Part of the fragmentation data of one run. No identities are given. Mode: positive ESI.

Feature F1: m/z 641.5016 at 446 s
325.2087; 100.0 | 337.1146; 78.5 | 326.2123; 19.6 | 338.1186; 14.7 | 133.0895; 12.7 | 89.0617; 6.0 | 177.1180; 5.0

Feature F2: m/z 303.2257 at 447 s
89.0252; 100.0 | 71.0147; 31.8 | 145.0913; 19.4

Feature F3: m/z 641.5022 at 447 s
325.2084; 100.0 | 337.1145; 70.3 | 326.2119; 16.5 | 133.0898; 15.9 | 338.1190; 14.7 | 89.0619; 11.5 | 177.1174; 7.4

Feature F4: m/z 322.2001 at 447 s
89.0264; 100.0 | 269.1454; 78.5 | 145.0919; 40.6 | 197.0227; 26.6 | 215.0284; 26.0 | 167.0652; 25.8 | 179.0062; 23.8 | 149.0531; 23.2 | 320.2166; 21.1 | 71.0146; 20.9 | 128.9917; 17.5 | 247.0576; 15.4

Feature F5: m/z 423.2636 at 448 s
180.9953; 100.0 | 152.9994; 46.7 | 162.9841; 34.5 | 199.0063; 15.4 | 134.9882; 11.8 | 237.0596; 4.6 | 181.9987; 4.5

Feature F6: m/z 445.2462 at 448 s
443.3480; 100.0 | 445.2465; 62.8 | 389.1822; 27.6 | 315.1068; 20.4 | 179.0736; 18.9 | 259.0424; 16.5 | 333.1179; 13.0 | 390.1852; 5.3 | 343.1750; 4.4 | 371.1709; 4.2 | 287.1118; 4.1

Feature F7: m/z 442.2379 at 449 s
389.1826; 100.0 | 315.1067; 74.2 | 179.0735; 63.0 | 259.0422; 51.1 | 333.1176; 46.1 | 180.9951; 38.2 | 177.0345; 17.5 | 343.1755; 16.3 | 287.1102; 16.0 | 371.1715; 15.3 | 217.9810; 11.2 | 277.0525; 11.2 | 162.9838; 10.0 | 246.0134; 9.8

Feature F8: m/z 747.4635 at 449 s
445.2463; 100.0 | 446.2496; 23.0 | 389.1818; 6.7 | 133.0897; 4.5

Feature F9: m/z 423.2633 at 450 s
180.9950; 100.0 | 152.9991; 47.8 | 162.9839; 34.9 | 199.0061; 15.8 | 134.9879; 11.9 | 237.0594; 4.3

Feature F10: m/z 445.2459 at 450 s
443.3477; 100.0 | 445.2455; 19.0 | 389.1812; 8.6 | 179.0732; 6.2 | 315.1061; 6.1 | 259.0421; 5.1 | 333.1169; 4.2

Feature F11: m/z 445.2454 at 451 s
443.3473; 100.0 | 445.2454; 11.8 | 389.1812; 5.2 | 315.1059; 4.1

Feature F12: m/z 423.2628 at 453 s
180.9945; 100.0 | 152.9990; 48.6 | 162.9834; 38.3 | 199.0061; 17.0 | 134.9881; 11.5 | 89.0619; 5.8 | 181.9979; 4.7 | 133.0904; 4.0

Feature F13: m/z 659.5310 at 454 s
133.0891; 100.0 | 89.0613; 52.5 | 177.1173; 44.7 | 183.2165; 25.0 | 641.4988; 18.3 | 459.2956; 15.0 | 221.1455; 12.0 | 271.2697; 8.6 | 659.5263; 8.6 | 642.5027; 8.2 | 113.1355; 7.1 | 85.1029; 7.0 | 134.0918; 6.6 | 315.2993; 6.4

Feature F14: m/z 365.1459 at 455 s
365.1448; 100.0 | 105.0357; 12.8 | 233.0734; 7.6 | 215.0287; 7.4 | 362.7449; 5.2 | 177.0116; 5.0 | 363.2489; 4.5 | 208.1447; 4.5

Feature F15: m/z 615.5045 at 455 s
133.0893; 100.0 | 177.1168; 51.5 | 89.0623; 49.0 | 415.2643; 21.6 | 597.4740; 20.6 | 183.2158; 17.5 | 221.1440; 10.3 | 598.4762; 9.0 | 71.0871; 8.1 | 85.1029; 7.8 | 117.0937; 7.1 | 134.0931; 6.4 | 113.1370; 6.3 | 178.1195; 5.7

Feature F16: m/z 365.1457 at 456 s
365.1457; 100.0 | 105.0378; 13.7 | 181.0474; 5.5 | 215.0241; 5.0 | 179.0052; 4.6 | 197.0177; 4.4

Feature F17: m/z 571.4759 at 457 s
133.0894; 100.0 | 89.0617; 45.7 | 177.1169; 43.5 | 371.2377; 24.5 | 183.2145; 14.7 | 337.1130; 14.5 | 553.4464; 13.6 | 261.1155; 11.3 | 221.1459; 9.3 | 327.2097; 8.5 | 271.2715; 8.0 | 134.0938; 7.6 | 85.1039; 7.3 | 163.0789; 6.7

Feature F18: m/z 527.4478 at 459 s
525.3664; 100.0 | 133.0893; 61.0 | 525.8671; 56.4 | 89.0615; 40.4 | 177.1167; 25.7 | 327.2120; 18.3 | 183.2192; 9.2 | 85.1031; 7.6 | 328.2145; 6.5 | 509.4207; 6.0 | 510.4234; 5.3 | 195.1276; 5.2 | 341.3132; 4.9 | 134.0927; 4.4

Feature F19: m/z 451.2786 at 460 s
451.2784; 100.0 | 131.0367; 10.0 | 215.0279; 7.8 | 239.1554; 6.5 | 149.0638; 5.5 | 395.2163; 5.4

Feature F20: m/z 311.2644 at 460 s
149.0635; 100.0 | 105.0357; 49.3 | 311.2653; 12.3

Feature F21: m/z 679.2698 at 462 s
365.1458; 100.0 | 677.4994; 57.4 | 337.1144; 48.0 | 366.1489; 21.3 | 338.1157; 10.8

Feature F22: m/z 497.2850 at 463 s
497.2851; 100.0 | 441.2213; 10.2 | 133.0882; 5.8 | 442.2227; 4.2 | 293.1467; 3.7 | 423.2135; 3.2 | 395.2199; 3.1 | 283.1839; 3.0 | 494.5818; 2.7 | 177.1165; 2.7 | 215.0274; 2.6 | 396.2215; 2.6 | 367.2270; 2.5 | 197.0187; 2.5

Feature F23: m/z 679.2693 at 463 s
365.1455; 100.0 | 337.1134; 47.9 | 677.4989; 39.3 | 366.1487; 25.2 | 338.1166; 11.0

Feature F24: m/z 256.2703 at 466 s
256.2702; 100.0 | 102.0931; 10.3 | 88.0775; 6.5 | 130.1264; 3.2 | 116.1110; 3.2 | 74.0623; 2.3 | 131.0067; 2.1 | 172.1730; 1.9

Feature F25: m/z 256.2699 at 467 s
256.2697; 100.0 | 102.0934; 12.8 | 88.0778; 10.2 | 116.1090; 6.7 | 149.0203; 3.4 | 215.0265; 3.2 | 186.1906; 3.0 | 167.0262; 3.0

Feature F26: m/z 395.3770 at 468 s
145.1042; 100.0 | 159.1187; 82.1 | 395.3762; 62.1 | 147.1217; 58.0 | 133.1017; 38.0 | 81.0718; 32.3 | 157.1055; 30.7 | 199.1542; 30.1 | 135.1188; 28.8 | 89.0605; 26.8 | 119.0864; 25.5 | 95.0886; 23.7 | 131.0860; 23.2 | 185.1344; 22.8

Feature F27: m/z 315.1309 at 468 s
149.0634; 100.0 | 105.0356; 34.2 | 150.0661; 10.3

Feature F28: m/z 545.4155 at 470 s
545.4152; 100.0 | 337.1129; 13.9 | 233.0854; 2.7 | 338.1166; 2.6 | 117.0952; 1.2 | 331.2180; 0.9

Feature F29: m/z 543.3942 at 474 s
337.1132; 100.0 | 505.3464; 39.5 | 117.0935; 30.7 | 133.0893; 23.7 | 175.1367; 23.3 | 389.2636; 22.6 | 447.3007; 17.9 | 371.2616; 14.7 | 541.3483; 14.1 | 255.1653; 13.8 | 177.1153; 13.1 | 313.2122; 13.1 | 233.0842; 12.2 | 291.2168; 11.5

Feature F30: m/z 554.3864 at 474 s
554.3867; 100.0 | 551.3737; 6.0 | 337.1132; 2.0 | 133.0887; 1.9 | 331.2217; 1.5 | 389.2554; 1.4

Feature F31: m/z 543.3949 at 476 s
337.1123; 100.0 | 389.2570; 31.2 | 117.0925; 27.0 | 133.0889; 26.1 | 447.3045; 22.4 | 505.3507; 21.2 | 175.1372; 15.4 | 233.1774; 14.2 | 541.3812; 13.0 | 255.1629; 11.8 | 429.2900; 11.7 | 157.1253; 11.5 | 506.3503; 11.5 | 338.1172; 11.3

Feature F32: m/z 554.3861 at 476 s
554.3865; 100.0 | 551.8666; 4.0 | 117.0910; 3.3 | 552.3823; 2.9 | 133.0873; 2.5 | 331.2259; 2.4 | 551.3815; 2.2 | 87.0466; 1.9

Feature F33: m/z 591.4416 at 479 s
411.3714; 100.0 | 589.4413; 53.6 | 412.3755; 36.4 | 591.4453; 5.4 | 429.3838; 4.2 | 413.3781; 4.1

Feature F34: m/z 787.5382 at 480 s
787.5372; 100.0 | 184.0780; 44.1 | 337.1100; 4.9 | 449.3112; 4.1 | 185.0815; 3.7 | 308.2746; 3.7 | 307.2709; 2.7 | 133.0881; 2.2 | 445.2444; 2.2 | 125.0033; 2.0

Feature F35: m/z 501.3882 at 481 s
501.3876; 100.0 | 499.3717; 2.2 | 136.0568; 1.8 | 261.1145; 1.5

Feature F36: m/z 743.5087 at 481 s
743.5082; 100.0 | 307.2675; 2.5 | 184.0773; 2.1 | 407.0689; 1.9 | 308.2802; 1.5 | 309.2767; 1.3 | 365.1372; 1.1

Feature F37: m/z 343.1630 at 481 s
105.0353; 100.0 | 163.0787; 85.7 | 164.0816; 14.4 | 215.0283; 5.9

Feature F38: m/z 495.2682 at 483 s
495.2679; 100.0 | 493.3401; 79.2 | 439.2042; 35.4 | 440.2048; 14.4 | 383.1393; 9.1 | 133.0853; 7.0 | 149.0628; 6.7 | 179.0078; 5.2

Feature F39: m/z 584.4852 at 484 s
133.0892; 100.0 | 89.0614; 91.9 | 558.0289; 60.5 | 177.1190; 54.7 | 267.1662; 54.7 | 567.4679; 54.7 | 395.2120; 52.9 | 531.2441; 52.9

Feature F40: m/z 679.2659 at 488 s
365.1443; 100.0 | 337.1124; 43.3 | 366.1480; 21.7 | 338.1143; 8.7

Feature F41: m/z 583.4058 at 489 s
583.4054; 100.0 | 117.0933; 4.4 | 175.1362; 3.0 | 580.4013; 2.3 | 267.1675; 2.1 | 389.2583; 2.0 | 447.3075; 1.8 | 337.1122; 1.7 | 505.3436; 1.3 | 581.4129; 1.3 | 580.8900; 1.1 | 157.1050; 1.0 | 331.2181; 1.0

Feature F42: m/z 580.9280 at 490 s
175.1346; 100.0 | 447.3023; 87.0 | 337.1126; 51.7 | 267.1601; 49.2 | 117.0948; 48.7 | 563.3942; 42.4 | 265.1460; 38.6 | 338.1216; 37.8

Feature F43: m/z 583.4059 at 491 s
583.4047; 100.0 | 580.9010; 4.5 | 337.1147; 3.8 | 505.3420; 3.0 | 267.1639; 2.5 | 580.3982; 2.5 | 117.0933; 2.2 | 581.3797; 2.1 | 563.3825; 1.9 | 447.2935; 1.6 | 255.1612; 1.3 | 149.0599; 1.3

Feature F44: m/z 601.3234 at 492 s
601.3240; 100.0 | 315.1033; 35.9 | 545.2587; 13.8 | 259.0400; 13.6 | 527.2493; 13.2 | 179.0719; 12.5 | 471.1840; 9.4 | 499.2521; 9.1 | 316.1075; 5.4 | 501.2695; 4.3 | 546.2626; 4.3 | 528.2556; 3.8 | 365.1429; 2.9 | 443.1907; 2.8

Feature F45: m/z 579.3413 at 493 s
263.0008; 100.0 | 180.9935; 45.6 | 235.0046; 34.4 | 244.9889; 23.0 | 319.0655; 16.0 | 264.0040; 10.8 | 199.0046; 10.6 | 237.0564; 9.4 | 219.0094; 8.5 | 216.9940; 8.4 | 152.9985; 7.3 | 449.2025; 6.8 | 162.9818; 6.7 | 393.1409; 5.2

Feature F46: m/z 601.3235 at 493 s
601.3240; 100.0 | 315.1036; 42.6 | 259.0393; 18.2 | 545.2600; 17.2 | 527.2485; 15.9 | 179.0715; 14.6 | 499.2526; 11.2 | 471.1861; 10.0 | 501.2670; 5.5 | 316.1074; 5.2 | 528.2535; 4.3 | 546.2621; 4.3 | 443.1918; 4.1 | 500.2569; 3.1

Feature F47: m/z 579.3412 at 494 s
263.0008; 100.0 | 180.9932; 47.0 | 235.0053; 38.1 | 244.9895; 19.7 | 319.0643; 14.6 | 264.0045; 9.5 | 219.0098; 9.0 | 199.0046; 8.8 | 152.9976; 8.4 | 237.0562; 7.3 | 449.2036; 7.3 | 162.9831; 7.1 | 216.9944; 6.9 | 375.1290; 5.8

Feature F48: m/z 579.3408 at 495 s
263.0006; 100.0 | 180.9932; 50.0 | 235.0051; 37.0 | 244.9897; 21.9 | 319.0635; 13.5 | 199.0039; 10.3 | 162.9828; 9.1 | 219.0099; 9.1 | 237.0573; 9.1 | 264.0041; 8.8 | 216.9944; 8.0 | 152.9977; 7.9 | 449.2028; 7.2 | 393.1399; 5.2

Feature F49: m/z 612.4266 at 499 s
612.4273; 100.0 | 609.3524; 10.7 | 610.3543; 6.4 | 610.4292; 3.1 | 609.4104; 2.6 | 337.1126; 2.5 | 117.0939; 2.3 | 291.2216; 1.6 | 175.1369; 1.5

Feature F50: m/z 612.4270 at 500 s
612.4267; 100.0 | 609.3515; 7.6 | 117.0929; 3.6 | 337.1136; 3.3 | 610.3581; 2.9 | 180.9926; 2.1 | 609.4197; 2.1 | 609.9231; 1.9 | 389.1738; 1.9 | 315.1045; 1.6 | 389.2616; 1.6 | 175.1353; 1.6 | 283.2666; 1.4 | 209.0686; 1.4

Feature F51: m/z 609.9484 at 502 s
233.1790; 100.0 | 117.0948; 95.9 | 447.3105; 92.9 | 389.2632; 74.9 | 313.2109; 67.2 | 175.1357; 64.1 | 505.3485; 59.5 | 283.2686; 54.9 | 337.1113; 53.9 | 180.9953; 53.3 | 417.2599; 49.2 | 429.2881; 47.7 | 331.2204; 47.2 | 265.1276; 46.7

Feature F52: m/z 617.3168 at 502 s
617.3195; 100.0 | 540.0157; 89.0 | 558.0273; 36.5 | 477.9984; 32.8 | 315.1029; 31.1 | 269.1404; 22.8 | 475.9993; 19.3 | 613.9278; 17.5 | 415.9798; 15.9 | 455.9994; 15.5 | 614.4350; 13.3 | 393.9780; 12.5 | 561.2538; 11.3 | 179.0710; 11.3

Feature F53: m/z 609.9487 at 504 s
175.1344; 100.0 | 117.0924; 90.5 | 505.3452; 81.9 | 563.3908; 66.5 | 607.4313; 61.5 | 447.3004; 61.1 | 233.1789; 60.6 | 389.2563; 59.8 | 313.2069; 59.3 | 337.1094; 56.6 | 331.2123; 53.8 | 115.0782; 42.1 | 108.0849; 38.9 | 608.3525; 38.9

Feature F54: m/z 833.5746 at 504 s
833.5770; 100.0 | 184.0772; 7.6 | 310.2890; 7.4 | 309.2860; 5.7 | 89.0616; 1.1 | 652.6043; 1.0 | 311.2895; 1.0 | 776.6050; 0.9 | 146.9820; 0.8 | 778.6295; 0.8 | 831.5915; 0.8

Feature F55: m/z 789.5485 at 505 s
789.5490; 100.0 | 184.0769; 43.5 | 310.2895; 4.9 | 309.2862; 3.6 | 185.0789; 2.1 | 311.2905; 1.9 | 337.1104; 1.8

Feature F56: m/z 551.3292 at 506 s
551.3302; 100.0 | 549.3145; 13.7 | 337.1104; 5.9 | 338.1164; 5.8 | 495.2613; 5.7 | 477.2562; 5.0 | 449.2581; 4.4 | 451.2755; 3.8 | 133.0883; 3.5

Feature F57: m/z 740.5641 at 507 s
309.2846; 100.0 | 310.2880; 21.0 | 133.0884; 9.4 | 740.5749; 5.1 | 89.0603; 4.2

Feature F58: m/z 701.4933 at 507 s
701.4948; 100.0 | 184.0772; 2.4 | 311.2906; 1.9 | 310.2894; 1.6 | 365.1445; 0.9 | 309.2852; 0.8

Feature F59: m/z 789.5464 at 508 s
184.0770; 100.0 | 789.5492; 70.5 | 337.1107; 7.5 | 185.0808; 6.1 | 309.2849; 5.4 | 787.6786; 4.2

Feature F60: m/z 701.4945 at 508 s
701.4948; 100.0 | 184.0775; 4.9 | 309.2839; 3.1 | 310.2870; 2.3 | 311.2891; 2.0 | 365.1424; 1.2 | 337.1104; 1.0 | 407.0654; 0.6

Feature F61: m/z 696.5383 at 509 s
309.2844; 100.0 | 310.2898; 16.9 | 89.0613; 5.7 | 133.0878; 4.4

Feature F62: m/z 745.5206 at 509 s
745.5211; 100.0 | 184.0762; 4.8 | 310.2870; 4.4 | 309.2842; 2.6 | 365.1540; 2.3 | 743.5440; 1.9 | 337.1106; 1.8 | 311.2921; 1.5

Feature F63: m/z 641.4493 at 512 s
641.4466; 100.0 | 325.2056; 13.4 | 337.1111; 10.0 | 283.2690; 3.9 | 326.2068; 3.4 | 338.1145; 3.3 | 639.4261; 3.0 | 175.1351; 2.6 | 117.0920; 2.5 | 337.0823; 2.1 | 638.4462; 1.9 | 149.0617; 1.8 | 639.3972; 1.5

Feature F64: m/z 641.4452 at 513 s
641.4473; 100.0 | 325.2065; 8.2 | 337.1088; 7.4 | 117.0942; 2.9 | 389.2619; 2.3 | 175.1382; 2.2 | 563.3873; 1.8 | 338.1135; 1.7 | 638.9373; 1.7 | 638.4301; 1.7 | 371.2480; 1.6 | 326.2128; 1.5 | 621.4284; 1.4 | 157.1062; 1.3

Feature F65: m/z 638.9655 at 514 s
325.2046; 100.0 | 337.1113; 63.6 | 117.0926; 40.5 | 175.1362; 22.6 | 505.3382; 22.1 | 389.2600; 21.8 | 326.2113; 19.2 | 233.1798; 19.0 | 563.3896; 14.7 | 176.1418; 13.8 | 447.2997; 12.8 | 313.2028; 12.1 | 157.1047; 11.8 | 371.2450; 11.7

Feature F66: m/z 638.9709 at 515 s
325.2032; 100.0 | 337.1093; 93.7 | 117.0923; 92.0 | 175.1376; 71.6 | 157.1057; 53.9 | 447.2954; 47.1 | 233.1801; 39.8 | 313.2020; 31.6 | 283.2669; 26.7 | 621.4220; 26.5 | 389.2563; 26.0 | 338.1128; 23.3 | 186.1291; 21.4 | 371.2494; 19.9

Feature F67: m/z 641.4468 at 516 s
641.4478; 100.0 | 337.1103; 5.1 | 325.2032; 3.9 | 117.0932; 3.1 | 389.2570; 2.7 | 175.1354; 1.9 | 505.3430; 1.8 | 447.3009; 1.6 | 563.3902; 1.5 | 313.2033; 1.4 | 338.1173; 1.4 | 157.1061; 1.4 | 448.3035; 1.2 | 186.1290; 1.2

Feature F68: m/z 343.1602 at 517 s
163.0789; 100.0 | 105.0349; 95.3 | 164.0807; 15.0

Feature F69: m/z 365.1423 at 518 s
365.1431; 100.0 | 105.0356; 4.7 | 243.1053; 4.7 | 363.1833; 2.6

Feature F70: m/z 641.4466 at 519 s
641.4464; 100.0 | 325.2023; 8.0 | 337.1109; 6.4 | 117.0931; 2.8 | 505.3447; 2.2 | 389.2614; 2.1 | 447.3041; 1.9 | 157.1054; 1.6 | 563.3912; 1.5 | 175.1385; 1.5 | 338.1148; 1.4 | 621.4294; 1.4 | 638.4379; 1.3 | 99.0822; 1.3

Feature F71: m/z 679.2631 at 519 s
365.1420; 100.0 | 337.1100; 44.8 | 366.1456; 23.5 | 338.1141; 8.8

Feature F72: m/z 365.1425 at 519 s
365.1426; 100.0 | 243.1057; 5.0 | 105.0372; 4.9 | 109.1024; 3.1

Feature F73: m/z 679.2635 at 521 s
365.1419; 100.0 | 337.1107; 47.1 | 366.1458; 18.9 | 338.1137; 10.5

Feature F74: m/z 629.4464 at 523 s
115.0765; 100.0 | 626.4188; 23.6 | 387.2430; 20.9 | 445.2865; 20.0 | 337.1105; 13.5 | 427.2754; 12.6 | 311.1906; 11.7 | 627.4271; 11.7 | 117.0931; 11.2 | 97.0648; 10.8 | 156.0977; 9.6 | 626.9292; 9.6 | 329.2013; 9.2 | 369.2325; 7.4

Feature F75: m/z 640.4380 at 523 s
640.4393; 100.0 | 337.1085; 16.7 | 325.2025; 12.4 | 283.2701; 3.7 | 115.0757; 3.5 | 326.2050; 3.4 | 338.1108; 2.2 | 311.3029; 1.9 | 253.1514; 1.8 | 157.1289; 1.8

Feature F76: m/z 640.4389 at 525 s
640.4376; 100.0 | 337.1088; 33.5 | 325.2046; 27.2 | 115.0772; 9.4 | 283.2686; 8.6 | 338.1095; 8.2 | 117.0943; 4.1 | 326.2074; 3.9 | 447.3000; 3.4

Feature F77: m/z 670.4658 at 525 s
670.4676; 100.0 | 337.1106; 3.7 | 175.1330; 3.6 | 365.1411; 3.4 | 389.2540; 2.5 | 233.1791; 2.1 | 505.3386; 2.0 | 157.1057; 1.6 | 447.2970; 1.6 | 621.4254; 1.6 | 667.4206; 1.6 | 667.4656; 1.5 | 563.3853; 1.4 | 668.4027; 1.2

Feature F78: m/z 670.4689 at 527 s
670.4674; 100.0 | 117.0928; 3.0 | 389.2539; 2.4 | 331.2148; 2.3 | 175.1358; 2.2 | 365.1483; 1.9 | 563.3845; 1.9 | 337.1097; 1.5 | 157.1074; 1.5 | 505.3401; 1.4 | 447.2982; 1.2 | 233.1792; 1.1 | 448.3012; 1.0 | 283.2697; 1.0

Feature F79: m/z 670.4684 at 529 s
670.4688; 100.0 | 117.0927; 2.3 | 447.2993; 2.3 | 175.1366; 2.2 | 389.2578; 1.9 | 621.4258; 1.8 | 563.3861; 1.8 | 505.3455; 1.5 | 313.2053; 1.3 | 365.1416; 1.3 | 233.1820; 1.2 | 390.2648; 1.2 | 157.1060; 1.1 | 407.2099; 1.0

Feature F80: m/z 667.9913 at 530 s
117.0926; 100.0 | 389.2590; 78.0 | 563.3798; 64.5 | 233.1794; 56.9 | 175.1359; 54.7 | 447.2973; 52.9 | 505.3414; 49.0 | 313.2031; 44.8 | 337.1110; 44.6 | 186.1267; 42.6 | 365.1443; 40.9 | 621.4318; 39.3 | 632.1799; 34.3 | 631.1759; 34.0

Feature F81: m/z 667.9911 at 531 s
117.0920; 100.0 | 447.2984; 88.2 | 175.1366; 85.0 | 505.3442; 76.7 | 331.2127; 62.1 | 563.3854; 60.9 | 186.1250; 59.4 | 389.2567; 58.6 | 337.1112; 57.7 | 621.4317; 54.4 | 365.1421; 49.1 | 81.0325; 38.1 | 506.3424; 35.5 | 448.3088; 33.8

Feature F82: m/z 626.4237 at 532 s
623.0410; 100.0 | 624.0436; 19.5 | 626.4212; 13.9 | 541.0179; 6.8

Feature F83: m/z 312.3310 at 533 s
149.0618; 100.0 | 312.3325; 79.7 | 105.0350; 33.2 | 88.0774; 10.0

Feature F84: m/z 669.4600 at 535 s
669.4606; 100.0 | 115.0773; 7.5 | 365.1424; 4.1 | 631.1712; 3.5 | 325.2036; 3.0 | 667.4190; 2.7 | 667.0877; 2.3 | 326.2029; 1.9 | 445.2813; 1.8 | 505.3396; 1.8 | 185.1189; 1.6 | 337.1115; 1.6 | 366.1452; 1.5 | 666.7546; 1.5

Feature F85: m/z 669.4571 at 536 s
669.4599; 100.0 | 631.1719; 18.7 | 632.1747; 11.0 | 365.1426; 7.4 | 115.0772; 4.9 | 649.1859; 4.6 | 337.1090; 4.2 | 633.1750; 3.4 | 667.4454; 3.1 | 311.3017; 3.0 | 325.2061; 2.8 | 389.2537; 2.7 | 173.1214; 2.6 | 117.0924; 2.6

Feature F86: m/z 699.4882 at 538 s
699.4881; 100.0 | 505.3457; 3.3 | 117.0931; 2.8 | 337.1096; 2.6 | 389.2590; 2.3 | 184.0773; 2.3 | 233.1818; 2.2 | 175.1361; 2.2 | 186.1272; 2.1 | 447.2990; 2.0 | 563.3918; 1.7 | 291.2223; 1.6 | 313.2000; 1.5 | 311.2927; 1.2

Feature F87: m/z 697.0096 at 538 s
117.0923; 100.0 | 175.1359; 84.2 | 505.3412; 61.1 | 331.2153; 49.7 | 621.4362; 48.0 | 563.3856; 44.1 | 233.1804; 43.0 | 157.1214; 32.2 | 389.2551; 30.9 | 447.3015; 30.3 | 186.1270; 28.7 | 679.4695; 27.9 | 311.2990; 25.9 | 680.4766; 24.4

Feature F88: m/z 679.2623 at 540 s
365.1418; 100.0 | 337.1100; 50.0 | 366.1448; 21.2 | 338.1128; 8.6 | 117.0920; 4.1

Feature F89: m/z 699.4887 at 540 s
699.4885; 100.0 | 175.1359; 3.5 | 505.3404; 3.1 | 117.0927; 2.8 | 447.2997; 2.2 | 621.4282; 2.0 | 186.1291; 1.9 | 563.3857; 1.9 | 389.2582; 1.8 | 679.4717; 1.8 | 157.1080; 1.5 | 331.2149; 1.3 | 233.1791; 1.3 | 313.2006; 1.1

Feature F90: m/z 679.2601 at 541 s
365.1411; 100.0 | 337.1099; 50.0 | 366.1446; 20.2 | 338.1127; 9.0 | 117.0928; 5.7 | 108.0874; 4.2

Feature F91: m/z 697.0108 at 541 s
117.0930; 100.0 | 447.3008; 82.6 | 505.3400; 78.9 | 175.1343; 77.1 | 389.2564; 76.2 | 233.1781; 62.0 | 563.3796; 58.2 | 679.4728; 54.2 | 157.1046; 46.1 | 621.4269; 45.4 | 331.2157; 45.0 | 186.1273; 32.3 | 622.4321; 30.3 | 564.3879; 28.6

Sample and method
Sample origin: Homo sapiens
Acquired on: maXis
Preparation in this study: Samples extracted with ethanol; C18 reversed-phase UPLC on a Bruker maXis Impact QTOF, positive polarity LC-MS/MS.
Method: C18 RP-UPLC maXis Impact positive mode
Clinical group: healthy late preterm infant
Material: feces
Tags: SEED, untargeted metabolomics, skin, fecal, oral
